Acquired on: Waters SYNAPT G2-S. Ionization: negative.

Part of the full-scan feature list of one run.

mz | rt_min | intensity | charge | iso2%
175.024 | 2.52 | 2.1e3 | - | -
431.099 | 2.54 | 3.0e4 | 1 | -
172.097 | 2.54 | 8.5e3 | - | -
166.059 | 2.54 | 3.7e3 | 1 | -
190.050 | 2.54 | 2.6e3 | - | -
146.061 | 2.54 | 2.2e3 | - | -
192.066 | 2.55 | 3.3e4 | - | -
121.065 | 2.55 | 9.9e3 | - | -
307.139 | 2.55 | 5.1e3 | - | -
201.113 | 2.55 | 2.5e3 | - | -
225.113 | 2.55 | 2.2e3 | - | -
213.998 | 2.57 | 3.9e3 | - | -
242.012 | 2.57 | 3.9e3 | 1 | 5
418.208 | 2.63 | 4.4e3 | - | -
429.083 | 2.65 | 5.5e3 | - | -
119.050 | 2.65 | 4.7e3 | 1 | -
163.039 | 2.65 | 4.1e3 | - | -
295.129 | 2.67 | 5.0e3 | - | -
380.062 | 2.67 | 3.1e3 | - | -
686.081 | 2.67 | 3.1e3 | - | -
172.097 | 2.68 | 2.3e4 | - | -
130.087 | 2.68 | 1.5e4 | - | -
159.066 | 2.68 | 6.2e3 | - | -
214.108 | 2.68 | 5.4e3 | 1 | -
325.092 | 2.68 | 2.6e3 | - | -
115.075 | 2.68 | 2.3e3 | - | -
405.082 | 2.70 | 3.0e3 | - | -
189.076 | 2.72 | 6.0e3 | - | -
337.038 | 2.72 | 2.7e3 | 1 | -
283.082 | 2.74 | 1.1e4 | - | -
182.082 | 2.75 | 8.8e4 | - | -
173.082 | 2.75 | 2.3e3 | - | -
212.002 | 2.78 | 1.1e5 | 1 | 1
194.045 | 2.80 | 2.8e4 | 1 | -
150.055 | 2.80 | 2.0e4 | - | -
480.004 | 2.80 | 7.4e3 | 1 | 13
231.077 | 2.82 | 3.5e4 | 1 | -
364.961 | 2.82 | 2.7e3 | 1 | 11
431.098 | 2.83 | 4.9e4 | 1 | 4
677.119 | 2.83 | 3.9e3 | 1 | -
699.099 | 2.83 | 2.0e3 | 1 | -
399.165 | 2.83 | 1.9e3 | - | -
374.135 | 2.85 | 6.6e3 | - | -
170.081 | 2.85 | 5.3e3 | - | -
635.199 | 2.85 | 4.5e3 | - | -
453.079 | 2.85 | 3.5e3 | 1 | -
375.165 | 2.85 | 2.3e3 | - | -
620.153 | 2.85 | 1.9e3 | - | -
266.994 | 2.87 | 1.4e4 | 1 | 5
353.100 | 2.87 | 5.0e3 | - | -
345.155 | 2.88 | 2.6e3 | 1 | -
401.181 | 2.90 | 3.4e3 | 1 | -
297.098 | 2.90 | 1.9e3 | - | -
184.097 | 2.92 | 6.4e5 | 1 | 1
172.097 | 2.92 | 2.8e4 | 1 | -
391.184 | 2.92 | 1.5e4 | - | -
403.197 | 2.92 | 1.4e4 | 1 | 4
242.996 | 2.92 | 1.3e4 | 1 | 4
242.139 | 2.92 | 1.2e4 | 1 | -
140.107 | 2.92 | 1.0e4 | - | -
303.181 | 2.92 | 7.1e3 | - | -
284.023 | 2.92 | 2.3e3 | - | -
304.047 | 2.92 | 2.2e3 | - | -
430.208 | 2.94 | 1.3e4 | 1 | -
175.024 | 2.94 | 6.5e3 | - | -
445.077 | 2.96 | 8.6e4 | 1 | -
269.045 | 2.96 | 2.5e4 | 1 | -
891.162 | 2.96 | 7.5e3 | - | -
691.097 | 2.96 | 3.3e3 | - | -
113.024 | 2.96 | 2.8e3 | - | -
543.045 | 2.96 | 2.7e3 | - | -
713.079 | 2.96 | 2.5e3 | - | -
204.066 | 2.96 | 2.3e3 | - | -
240.123 | 2.98 | 2.8e3 | - | -
467.060 | 2.98 | 2.6e3 | - | -
171.102 | 3.00 | 3.0e3 | - | -
361.150 | 3.00 | 2.4e3 | - | -
247.018 | 3.00 | 2.3e3 | - | -
217.107 | 3.02 | 1.6e4 | 1 | -
345.155 | 3.02 | 5.5e3 | 1 | -
164.035 | 3.05 | 3.2e3 | - | -
219.123 | 3.07 | 6.2e3 | 1 | -
595.167 | 3.07 | 3.7e3 | - | -
447.093 | 3.08 | 7.7e4 | 1 | 3
349.150 | 3.08 | 2.0e4 | 1 | -
271.060 | 3.08 | 1.1e4 | 1 | -
175.024 | 3.08 | 3.4e3 | - | -
228.123 | 3.08 | 2.8e3 | 1 | -
172.097 | 3.10 | 2.5e5 | 1 | -
367.184 | 3.10 | 2.8e4 | - | -
128.107 | 3.10 | 6.3e3 | - | -
272.022 | 3.10 | 2.6e3 | - | -
292.047 | 3.10 | 2.5e3 | - | -
201.113 | 3.16 | 4.9e3 | 1 | -
183.102 | 3.16 | 1.8e3 | - | -
361.151 | 3.20 | 3.3e3 | 1 | -
175.097 | 3.20 | 3.0e3 | - | -
204.066 | 3.22 | 3.5e4 | 1 | -
218.996 | 3.22 | 4.3e3 | 1 | 8
244.119 | 3.22 | 3.9e3 | 1 | -
158.060 | 3.22 | 2.7e3 | 1 | -
281.114 | 3.23 | 2.5e4 | 1 | 2
242.139 | 3.23 | 6.4e3 | 1 | -
303.096 | 3.23 | 2.7e3 | - | -
237.124 | 3.23 | 2.6e3 | - | -
477.176 | 3.25 | 4.9e3 | 1 | -
383.171 | 3.27 | 7.9e3 | 1 | -
445.077 | 3.30 | 4.8e3 | 1 | -
443.061 | 3.30 | 3.2e3 | 1 | -
267.029 | 3.30 | 1.9e3 | - | -
265.119 | 3.33 | 9.5e3 | - | -
322.096 | 3.35 | 2.4e3 | - | -
477.177 | 3.36 | 3.7e4 | 1 | 5
361.150 | 3.36 | 7.3e3 | 1 | -
575.144 | 3.36 | 2.1e3 | - | -
206.082 | 3.38 | 7.7e4 | 1 | 1
203.002 | 3.38 | 2.2e4 | - | -
274.070 | 3.38 | 2.9e3 | - | -
162.092 | 3.38 | 2.6e3 | - | -
326.032 | 3.38 | 2.5e3 | - | -
295.082 | 3.40 | 5.5e3 | 1 | -
385.187 | 3.40 | 3.5e3 | - | -
121.029 | 3.42 | 3.0e3 | - | -
433.208 | 3.42 | 2.3e3 | - | -
347.171 | 3.43 | 1.9e3 | 1 | -
775.413 | 3.45 | 4.9e3 | - | -
797.394 | 3.45 | 2.2e3 | - | -
325.140 | 3.48 | 1.6e4 | - | -
266.140 | 3.48 | 4.6e3 | 1 | -
123.045 | 3.48 | 2.8e3 | - | -
387.202 | 3.51 | 1.7e5 | 1 | 2
449.109 | 3.51 | 5.6e3 | - | -
455.190 | 3.51 | 5.4e3 | - | -
507.152 | 3.51 | 3.2e3 | - | -
776.416 | 3.51 | 1.9e3 | - | -
273.076 | 3.51 | 1.9e3 | - | -
445.078 | 3.55 | 2.5e3 | 1 | -
447.093 | 3.58 | 4.1e3 | 1 | -
325.092 | 3.62 | 3.2e3 | 1 | -
593.189 | 3.62 | 2.0e3 | 1 | -
306.138 | 3.63 | 2.5e3 | - | -
210.077 | 3.65 | 3.2e3 | - | -
216.124 | 3.67 | 2.7e4 | 1 | -
116.035 | 3.67 | 7.9e3 | - | -
184.097 | 3.67 | 3.7e3 | - | -
449.108 | 3.70 | 2.0e3 | 1 | -
417.119 | 3.71 | 2.5e5 | 1 | 2
835.247 | 3.71 | 2.2e4 | 1 | -
439.101 | 3.71 | 8.7e3 | 1 | -
857.229 | 3.71 | 6.1e3 | - | -
537.069 | 3.71 | 5.4e3 | - | -
175.024 | 3.71 | 4.8e3 | 1 | -
485.107 | 3.71 | 4.3e3 | - | -
113.024 | 3.71 | 2.7e3 | - | -
515.086 | 3.71 | 2.1e3 | - | -
501.073 | 3.71 | 1.9e3 | - | -
334.024 | 3.75 | 1.9e3 | - | -
272.054 | 3.76 | 3.5e3 | 1 | -
289.166 | 3.76 | 2.0e3 | - | -
204.066 | 3.78 | 2.2e5 | 1 | 1
160.076 | 3.78 | 6.8e4 | 1 | -
431.122 | 3.78 | 4.2e4 | 1 | 3
652.162 | 3.78 | 6.1e3 | - | -
130.066 | 3.78 | 6.0e3 | 1 | -
132.081 | 3.78 | 5.5e3 | - | -
103.055 | 3.78 | 5.5e3 | 1 | -
389.218 | 3.78 | 4.0e3 | 1 | -
324.016 | 3.78 | 3.8e3 | - | -
303.991 | 3.78 | 3.2e3 | 1 | -
117.071 | 3.78 | 2.8e3 | - | -
327.108 | 3.78 | 2.1e3 | - | -
493.093 | 3.78 | 2.0e3 | - | -
295.129 | 3.80 | 8.4e3 | 1 | -
447.095 | 3.80 | 7.9e3 | 1 | -
644.176 | 3.82 | 3.5e3 | 1 | 12
501.072 | 3.83 | 2.8e3 | 1 | -
241.087 | 3.83 | 2.2e3 | - | -
417.119 | 3.85 | 6.7e5 | 1 | 2
835.247 | 3.85 | 1.3e5 | 1 | 9
857.228 | 3.85 | 2.7e4 | 1 | -
439.101 | 3.85 | 1.0e4 | 1 | -
485.107 | 3.85 | 6.7e3 | 1 | -
537.069 | 3.85 | 6.3e3 | 1 | 8
175.024 | 3.85 | 5.0e3 | - | -
515.087 | 3.85 | 3.9e3 | 1 | -
113.024 | 3.85 | 3.7e3 | - | -
381.013 | 3.85 | 2.7e3 | 1 | 5
517.044 | 3.85 | 2.0e3 | 1 | -
433.114 | 3.88 | 4.8e3 | 1 | -
401.182 | 3.90 | 1.9e3 | 1 | -
383.171 | 3.91 | 3.7e3 | 1 | -
256.155 | 3.91 | 2.0e3 | 1 | -
254.140 | 3.93 | 7.8e3 | 1 | -
187.097 | 4.06 | 3.2e4 | 1 | -
209.079 | 4.06 | 6.2e3 | 1 | -
125.096 | 4.06 | 4.8e3 | - | -
237.124 | 4.10 | 9.4e3 | 1 | 3
203.128 | 4.10 | 3.7e3 | - | -
195.114 | 4.10 | 1.8e3 | - | -
341.124 | 4.11 | 1.5e5 | 1 | 2
